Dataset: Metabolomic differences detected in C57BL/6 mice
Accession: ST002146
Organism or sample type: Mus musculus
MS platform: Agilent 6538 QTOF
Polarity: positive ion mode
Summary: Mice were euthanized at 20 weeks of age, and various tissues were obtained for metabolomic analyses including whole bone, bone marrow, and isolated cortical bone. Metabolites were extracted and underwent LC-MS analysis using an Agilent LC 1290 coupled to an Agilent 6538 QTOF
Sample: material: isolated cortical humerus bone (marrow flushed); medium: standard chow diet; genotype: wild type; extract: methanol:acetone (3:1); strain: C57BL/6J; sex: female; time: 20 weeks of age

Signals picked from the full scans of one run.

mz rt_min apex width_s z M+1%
473.193 2.18 6.5e3 20 - -
240.963 2.18 5.8e3 16 - -
284.326 2.18 3.4e3 41 - -
225.029 2.18 2.9e3 16 - -
185.958 2.18 2.1e3 27 - -
444.925 2.18 1.9e3 18 - -
287.967 2.18 1.6e3 20 - -
983.822 2.18 1.5e3 18 1 79
561.494 2.18 1.3e3 22 - -
452.210 2.21 4.9e3 20 - -
116.988 2.21 4.4e3 19 - -
358.222 2.21 3.9e3 37 - -
400.334 2.21 3.9e3 40 - -
507.919 2.21 2.6e3 19 - -
643.897 2.21 2.6e3 23 - -
183.010 2.21 2.3e3 44 - -
770.841 2.21 2.2e3 11 - -
671.608 2.21 2.2e3 29 - -
903.551 2.21 2.2e3 20 - -
335.159 2.21 2.1e3 8 - -
532.347 2.21 1.8e3 14 - -
672.618 2.21 1.7e3 41 - -
268.958 2.21 1.6e3 8 - -
891.878 2.21 1.5e3 8 - -
164.104 2.21 1.4e3 15 - -
907.872 2.21 1.3e3 10 - -
311.014 2.21 1.3e3 15 - -
453.786 2.23 8.0e3 18 2 72
200.231 2.23 6.0e3 27 - -
517.218 2.23 5.8e3 16 - -
957.525 2.23 4.2e3 14 1 43
120.983 2.23 3.7e3 19 - -
200.950 2.23 3.4e3 8 - -
575.908 2.23 3.1e3 20 - -
373.239 2.23 2.5e3 25 - -
428.364 2.23 2.1e3 23 - -
165.009 2.23 1.9e3 14 - -
117.105 2.23 1.8e3 10 - -
441.996 2.23 1.8e3 10 - -
423.941 2.23 1.5e3 10 - -
